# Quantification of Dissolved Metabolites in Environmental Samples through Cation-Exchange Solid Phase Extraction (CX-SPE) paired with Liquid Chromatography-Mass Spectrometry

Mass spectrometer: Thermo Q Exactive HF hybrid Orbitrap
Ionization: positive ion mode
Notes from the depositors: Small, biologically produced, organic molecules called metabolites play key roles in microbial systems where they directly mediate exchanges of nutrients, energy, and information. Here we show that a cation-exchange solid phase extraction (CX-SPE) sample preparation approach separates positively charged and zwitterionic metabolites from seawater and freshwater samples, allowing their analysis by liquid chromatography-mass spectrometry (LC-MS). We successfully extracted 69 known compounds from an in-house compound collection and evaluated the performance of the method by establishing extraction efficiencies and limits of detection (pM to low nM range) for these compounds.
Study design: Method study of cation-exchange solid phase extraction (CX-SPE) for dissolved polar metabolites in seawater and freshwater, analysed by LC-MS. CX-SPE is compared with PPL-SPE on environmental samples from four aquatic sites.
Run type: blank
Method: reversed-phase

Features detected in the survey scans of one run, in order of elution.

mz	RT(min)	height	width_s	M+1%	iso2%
142.034	7.92	1.3e5	6	-	-
232.977	7.92	1.2e5	2	-	-
111.537	7.92	1.1e5	2	-	-
209.008	7.92	2.0e5	9	-	-
183.989	7.95	1.3e5	10	-	-
319.139	7.96	1.0e5	2	-	-
143.485	7.96	1.3e5	6	-	-
188.564	7.97	3.7e5	6	-	-
247.166	7.97	2.2e5	3	-	-
269.147	7.97	1.4e5	4	-	-
292.223	7.97	1.1e5	4	-	-
143.011	7.97	2.9e5	2	-	-
202.029	7.97	1.1e5	9	-	-
432.880	7.97	1.0e5	2	-	-
225.112	7.97	9.9e4	3	-	-
353.958	7.97	9.7e4	38	-	-
143.060	7.98	1.4e5	10	-	-
339.065	7.99	2.5e5	4	-	-
283.076	7.99	1.3e5	5	-	-
219.175	8.00	3.4e5	3	-	-
167.549	8.00	1.2e5	2	-	-
311.071	8.00	1.2e5	8	-	-
274.090	8.00	9.5e4	3	-	-
190.050	8.00	1.8e5	4	-	-
245.079	8.01	1.7e5	5	-	-
223.097	8.01	5.0e5	6	13	-
421.049	8.01	1.8e5	8	-	-
142.950	8.01	1.4e5	4	-	-
268.155	8.01	1.3e5	5	-	-
192.565	8.01	1.2e5	4	-	-
265.984	8.02	4.0e5	557	-	-
209.008	8.02	2.1e5	8	-	-
110.521	8.02	1.4e5	5	-	-
179.107	8.02	1.3e5	5	-	-
402.129	8.02	1.1e5	3	-	-
181.048	8.02	1.1e5	10	-	-
110.522	8.03	4.2e5	9	-	-
124.043	8.04	1.4e5	6	-	-
143.485	8.04	1.1e5	10	-	-
143.011	8.05	2.4e5	6	-	-
124.041	8.05	1.5e5	16	-	-
91.028	8.05	1.3e5	2	-	-
219.048	8.06	1.1e5	6	-	-
252.244	8.07	1.8e5	8	-	-
143.060	8.07	1.5e5	4	-	-
163.003	8.07	2.3e5	10	-	-
151.035	8.08	6.0e5	253	-	-
167.549	8.08	1.3e5	5	-	-
478.151	8.08	1.0e5	3	-	-
225.091	8.08	1.2e5	11	-	-
159.149	8.09	1.7e5	3	-	-
163.003	8.10	2.2e5	8	-	-
181.090	8.10	1.2e5	16	-	-
231.980	8.11	4.5e5	47	-	-
199.169	8.11	1.2e5	2	-	-
270.110	8.11	1.1e5	21	-	-
171.536	8.11	1.0e5	14	-	-
310.935	8.11	1.1e5	31	-	-
143.011	8.12	2.6e5	6	-	-
284.128	8.12	1.1e5	10	-	-
160.010	8.12	1.0e5	71	-	-
116.071	8.14	1.2e5	3	-	-
223.163	8.14	1.1e5	40	-	-
315.149	8.14	9.7e4	13	-	-
122.020	8.15	2.7e5	58	-	-
376.095	8.15	1.7e5	14	-	-
188.564	8.15	4.4e5	9	-	-
288.121	8.16	1.1e5	23	-	-
404.090	8.16	1.8e5	13	-	-
216.097	8.16	1.6e5	4	-	-
111.021	8.19	4.7e5	15	-	-
146.032	8.19	1.2e5	7	-	-
301.108	8.19	1.1e5	10	-	-
200.238	8.20	2.0e5	3	-	-
143.011	8.20	2.5e5	3	-	-
285.138	8.20	2.3e5	37	-	-
209.008	8.21	2.0e5	4	-	-
222.552	8.22	2.3e5	5	-	-
264.560	8.22	1.2e5	9	-	-
143.129	8.22	1.0e5	4	-	-
159.527	8.22	9.8e4	11	-	-
167.549	8.22	1.5e5	14	-	-
339.069	8.22	1.5e5	7	-	-
206.575	8.22	1.2e5	5	-	-
142.950	8.22	1.0e5	6	-	-
143.485	8.23	1.1e5	5	-	-
284.145	8.24	2.7e5	34	-	-
312.140	8.24	2.0e5	22	-	-
188.563	8.25	3.3e5	3	-	-
143.011	8.25	2.6e5	3	-	-
264.233	8.25	2.1e5	3	-	-
219.175	8.25	1.2e5	4	-	-
110.522	8.26	3.8e5	16	-	-
98.995	8.26	1.7e5	18	-	-
188.564	8.27	3.7e5	2	-	-
186.185	8.27	1.1e5	3	-	-
319.133	8.28	2.9e5	4	-	-
142.034	8.28	1.4e5	11	-	-
143.060	8.29	1.4e5	4	-	-
143.011	8.30	2.7e5	6	-	-
163.003	8.30	2.2e5	3	-	-
222.553	8.30	2.1e5	4	-	-
214.929	8.30	1.1e5	5	-	-
451.185	8.32	2.3e5	9	-	-
156.991	8.32	2.0e5	135	-	-
257.168	8.32	1.1e5	20	-	-
104.532	8.33	1.0e5	10	-	-
222.503	8.33	1.4e5	9	-	-
188.563	8.34	2.9e5	2	-	-
110.522	8.36	3.6e5	6	-	-
106.029	8.36	1.2e5	7	-	-
410.158	8.36	1.0e5	12	-	-
143.012	8.36	1.3e5	2	-	-
275.164	8.37	1.5e5	5	-	-
142.034	8.37	1.1e5	4	-	-
222.554	8.37	9.4e4	2	-	-
392.134	8.38	2.4e5	5	-	-
288.175	8.38	1.7e5	4	-	-
113.036	8.38	1.3e5	10	-	-
188.563	8.39	3.2e5	2	-	-
143.061	8.39	1.7e5	2	-	-
163.003	8.39	2.2e5	5	-	-
420.166	8.39	1.2e5	6	-	-
278.248	8.40	1.1e5	2	-	-
339.976	8.40	1.1e5	3	-	-
381.003	8.40	1.0e5	3	-	-
188.564	8.41	3.7e5	2	-	-
333.149	8.41	1.4e5	3	-	-
129.128	8.41	1.1e5	3	-	-
111.537	8.41	9.9e4	11	-	-
252.244	8.42	1.5e5	8	-	-
111.021	8.42	5.3e5	6	-	-
163.003	8.42	2.4e5	2	-	-
232.978	8.42	1.1e5	17	-	-
209.008	8.43	2.2e5	5	-	-
211.169	8.43	1.4e5	6	-	-
201.034	8.43	5.8e5	5	-	-
273.254	8.43	2.5e5	8	-	-
209.077	8.43	1.4e5	2	-	-
193.159	8.43	1.1e5	7	-	-
95.086	8.44	1.0e5	5	-	-
143.060	8.44	1.8e5	6	-	-
250.178	8.45	2.3e5	9	-	-
192.003	8.45	1.4e5	9	-	-
339.065	8.46	9.5e4	5	-	-
109.042	8.46	1.2e5	7	-	-
143.485	8.46	1.2e5	3	-	-
319.133	8.47	1.5e5	5	-	-
178.500	8.47	1.1e5	5	-	-
142.034	8.47	1.3e5	3	-	-
163.003	8.48	2.1e5	3	-	-
167.549	8.48	1.2e5	2	-	-
222.554	8.48	1.8e5	2	-	-
99.532	8.51	1.1e5	6	-	-
331.133	8.51	1.0e5	5	-	-
104.009	8.52	2.0e5	32	-	-
216.097	8.52	1.8e5	19	-	-
339.069	8.52	1.2e5	8	-	-
172.170	8.53	4.0e5	3	-	-
277.019	8.53	1.7e5	5	-	-
188.564	8.54	3.7e5	7	-	-
221.017	8.54	6.3e5	374	-	-
163.003	8.54	2.2e5	8	-	-
333.149	8.54	1.9e5	3	-	-
199.170	8.54	1.8e5	4	-	-
111.117	8.54	1.2e5	2	-	-
193.610	8.54	1.1e5	2	-	-
237.989	8.55	5.4e5	462	-	-
111.021	8.55	4.8e5	5	-	-
143.060	8.55	1.2e5	4	-	-
268.180	8.55	1.8e5	3	-	-
189.607	8.55	1.1e5	2	-	-
278.011	8.56	1.2e5	6	-	-
357.055	8.56	9.4e4	9	-	-
158.520	8.56	9.8e4	8	-	-
129.041	8.57	2.6e5	64	-	-
102.533	8.57	5.0e5	83	-	-
222.554	8.57	1.9e5	4	-	-
295.227	8.58	1.6e5	5	-	-
188.564	8.59	3.9e5	2	-	-
172.032	8.59	3.9e5	210	-	-
143.060	8.59	1.5e5	2	-	-
94.547	8.59	1.3e5	3	-	-
284.041	8.59	3.4e5	12	-	-
270.128	8.59	2.8e5	4	-	-
143.011	8.59	2.5e5	12	-	-
376.270	8.59	1.1e5	5	-	-
311.155	8.60	4.1e5	4	18	-
271.003	8.60	1.6e5	8	-	-
339.069	8.60	1.2e5	3	-	-
110.522	8.61	3.8e5	41	-	-
130.522	8.61	9.9e4	3	-	-
95.050	8.62	4.7e5	33	-	-
311.186	8.62	1.1e5	9	-	-
310.160	8.62	1.1e5	4	-	-
188.564	8.62	3.7e5	2	-	-
143.012	8.62	2.3e5	2	-	-
167.549	8.63	1.4e5	8	-	-
143.485	8.63	1.3e5	10	-	-
236.549	8.64	1.5e5	2	-	-
478.171	8.64	1.6e5	5	-	-
222.553	8.65	2.2e5	4	-	-
171.536	8.65	1.0e5	22	-	-
450.140	8.65	3.2e5	4	23	-
227.961	8.65	9.6e4	6	-	-
171.006	8.66	2.9e5	97	-	-
189.060	8.66	1.5e5	12	-	-
255.955	8.66	1.2e5	6	-	-
339.069	8.66	1.1e5	2	-	-
179.991	8.66	1.7e5	54	-	-
142.034	8.66	1.5e5	4	-	-
143.011	8.67	2.4e5	2	-	-
392.134	8.67	1.3e5	6	-	-
262.969	8.67	1.0e5	5	-	-
229.969	8.67	9.9e4	14	-	-
200.008	8.68	1.2e5	7	-	-
163.003	8.68	2.2e5	2	-	-
226.123	8.69	3.5e5	3	15	-
188.564	8.69	3.0e5	3	-	-
183.081	8.69	1.9e5	4	-	-
178.500	8.69	9.5e4	16	-	-
218.061	8.70	1.8e5	45	-	-
209.008	8.72	2.1e5	15	-	-
343.296	8.72	1.4e5	5	-	-
143.129	8.72	1.0e5	3	-	-
143.485	8.74	1.1e5	2	-	-
187.993	8.74	9.9e4	12	-	-
167.549	8.74	1.3e5	2	-	-
121.029	8.75	1.1e5	4	-	-
159.527	8.75	9.9e4	6	-	-
333.264	8.75	4.1e5	3	19	-
403.228	8.75	3.3e5	3	26	-
227.136	8.75	2.7e5	3	-	-
279.232	8.75	1.9e5	3	-	-
311.071	8.75	1.2e5	5	-	-
165.070	8.75	9.7e4	11	-	-
143.011	8.76	2.8e5	9	-	-
297.243	8.76	2.4e5	3	-	-
296.107	8.76	1.3e5	4	-	-
167.070	8.76	4.8e5	4	-	-
149.060	8.76	1.5e5	5	-	-
143.485	8.76	1.0e5	4	-	-
111.021	8.77	5.4e5	6	-	-
178.568	8.77	1.0e5	4	-	-
335.128	8.77	9.5e4	3	-	-
163.003	8.78	2.1e5	5	-	-
142.034	8.78	1.3e5	2	-	-
167.549	8.78	1.2e5	6	-	-
192.062	8.79	1.8e5	6	-	-
339.069	8.79	1.3e5	10	-	-
152.107	8.80	1.3e5	26	-	-
353.215	8.80	9.7e4	3	-	-
91.029	8.80	9.6e4	7	-	-
460.912	8.80	1.9e5	2	-	-
222.554	8.80	1.7e5	3	-	-
213.091	8.81	1.9e5	5	-	-
143.059	8.81	1.8e5	2	-	-
399.211	8.81	1.3e5	3	-	-
151.023	8.82	2.1e5	2	-	-
162.985	8.82	1.0e5	10	-	-
208.985	8.82	1.1e5	6	-	-
157.488	8.82	1.0e5	6	-	-
124.044	8.83	1.1e5	12	-	-
188.564	8.83	3.6e5	10	-	-
215.089	8.84	1.8e5	63	-	-
230.248	8.84	1.2e5	8	-	-
222.553	8.84	2.2e5	11	-	-
275.278	8.84	1.7e5	7	-	-
308.259	8.84	1.3e5	11	-	-
163.003	8.86	2.1e5	2	-	-
143.012	8.87	2.1e5	2	-	-
189.001	8.90	3.0e5	161	-	-
222.553	8.90	2.1e5	6	-	-
91.029	8.90	1.1e5	5	-	-
143.485	8.90	9.9e4	4	-	-
460.912	8.90	4.3e5	2	18	54
213.983	8.90	2.1e5	390	-	-
419.885	8.90	1.9e5	3	-	-
458.914	8.91	2.5e5	2	-	-
143.060	8.91	1.4e5	4	-	-
421.883	8.91	1.1e5	2	-	-
339.153	8.92	1.8e5	5	-	-
91.029	8.93	1.0e5	3	-	-
142.034	8.93	1.4e5	5	-	-
142.950	8.94	1.4e5	8	-	-
466.204	8.95	2.2e5	7	-	-
110.521	8.95	1.6e5	5	-	-
362.124	8.95	1.3e5	8	-	-
314.185	8.95	2.4e5	3	-	-
192.096	8.95	1.1e5	2	-	-
474.211	8.96	1.8e5	8	27	-
439.201	8.96	1.1e5	5	-	-
339.068	8.96	9.9e4	5	-	-
233.010	8.96	9.4e4	8	-	-
135.097	8.96	1.1e5	2	-	-
425.177	8.96	1.1e5	6	-	-
103.033	8.97	1.4e5	2	-	-
341.591	8.97	1.3e5	6	-	-
424.174	8.98	4.2e5	7	-	-
341.154	8.98	1.6e5	4	-	-
187.993	8.98	1.1e5	5	-	-
207.174	8.98	9.6e4	5	-	-
222.554	8.99	2.0e5	4	-	-
283.607	8.99	2.9e5	7	-	-
319.133	8.99	2.5e5	3	23	-
309.949	8.99	1.1e5	2	-	-
143.485	8.99	1.1e5	4	-	-
282.132	8.99	9.6e4	5	-	-
103.533	9.00	9.6e4	2	-	-
142.034	9.01	1.4e5	6	-	-
113.006	9.01	1.1e5	11	-	-
130.533	9.01	1.5e5	9	-	-
437.044	9.02	1.1e5	7	-	-
201.034	9.04	6.3e5	6	-	-
188.564	9.04	3.7e5	2	-	-
216.097	9.04	1.9e5	18	-	-
348.160	9.04	1.1e5	5	-	-
143.485	9.04	1.0e5	4	-	-
229.969	9.04	9.6e4	13	-	-
209.008	9.05	1.9e5	4	-	-
253.180	9.05	1.3e5	3	-	-
143.011	9.06	2.6e5	2	-	-
236.549	9.06	1.4e5	10	-	-
216.094	9.06	1.3e5	4	-	-
142.596	9.06	1.1e5	8	-	-
209.994	9.07	2.0e5	82	-	-
339.069	9.07	1.4e5	6	-	-
284.972	9.07	1.1e5	6	-	-
91.030	9.07	1.0e5	9	-	-
274.090	9.07	9.5e4	6	-	-
167.549	9.07	1.5e5	8	-	-
325.159	9.07	1.1e5	6	-	-
327.008	9.08	9.8e4	4	-	-
188.564	9.08	4.0e5	4	-	-
193.495	9.08	1.1e5	12	-	-
329.005	9.09	1.2e5	2	-	-
114.559	9.09	1.1e5	7	-	-
203.514	9.10	1.3e5	3	-	-
209.190	9.10	1.3e5	4	-	-
262.969	9.10	1.1e5	8	-	-
294.534	9.10	9.9e4	6	-	-
366.186	9.10	1.2e5	6	-	-
178.971	9.10	9.8e4	18	-	-
421.318	9.11	3.6e5	3	-	-
143.011	9.11	2.6e5	3	-	-
222.554	9.11	1.7e5	15	-	-
376.260	9.11	5.7e5	2	20	-
365.057	9.12	1.4e5	2	-	-
272.222	9.12	9.9e4	2	-	-
398.242	9.12	1.3e5	4	-	-
363.059	9.13	1.1e5	3	-	-
143.011	9.14	2.7e5	6	-	-
95.050	9.15	4.2e5	3	-	-
169.009	9.15	1.1e5	30	-	-
163.003	9.15	2.0e5	2	-	-
126.006	9.15	9.4e4	19	-	-
142.034	9.16	1.2e5	3	-	-
265.992	9.16	9.7e4	19	-	-
339.153	9.16	4.6e5	3	25	-
111.021	9.17	5.0e5	7	-	-
104.009	9.17	2.0e5	46	-	-
143.485	9.17	1.2e5	7	-	-
158.520	9.17	1.0e5	19	-	-
173.039	9.18	3.5e5	425	-	-
188.564	9.18	3.5e5	4	-	-
253.959	9.18	2.4e5	230	-	-
143.060	9.18	1.6e5	2	-	-
319.133	9.19	9.9e4	6	-	-
289.176	9.19	1.9e5	4	-	-
476.250	9.20	2.9e5	3	31	-
334.234	9.20	1.9e5	3	25	-
431.192	9.20	1.6e5	2	-	-
339.069	9.20	1.3e5	5	-	-
448.218	9.20	5.2e5	3	25	-
95.050	9.20	4.1e5	54	-	-
331.133	9.20	2.3e5	6	-	-
190.058	9.20	9.4e4	13	-	-
269.175	9.21	6.1e5	3	15	-
286.202	9.21	3.6e5	3	19	-
314.233	9.21	2.3e5	3	-	-
215.089	9.21	2.0e5	36	-	-
163.003	9.21	2.0e5	4	-	-
440.171	9.21	1.6e5	5	-	-
259.166	9.21	1.4e5	5	-	-
143.060	9.21	1.8e5	2	-	-
453.174	9.23	1.3e5	4	-	-
143.012	9.24	2.3e5	1	-	-
143.060	9.25	2.1e5	2	-	-
276.989	9.25	1.6e5	21	-	-
377.097	9.25	1.0e5	3	-	-
413.144	9.25	2.3e5	3	30	-
223.013	9.25	1.4e5	58	-	-
418.123	9.26	1.5e5	3	-	-
142.034	9.26	1.2e5	5	-	-
339.069	9.26	1.1e5	5	-	-
372.118	9.26	1.1e5	4	-	-
253.122	9.27	1.3e5	3	-	-
91.030	9.27	1.0e5	9	-	-
143.011	9.27	3.1e5	2	-	-
164.519	9.28	1.9e5	8	-	-
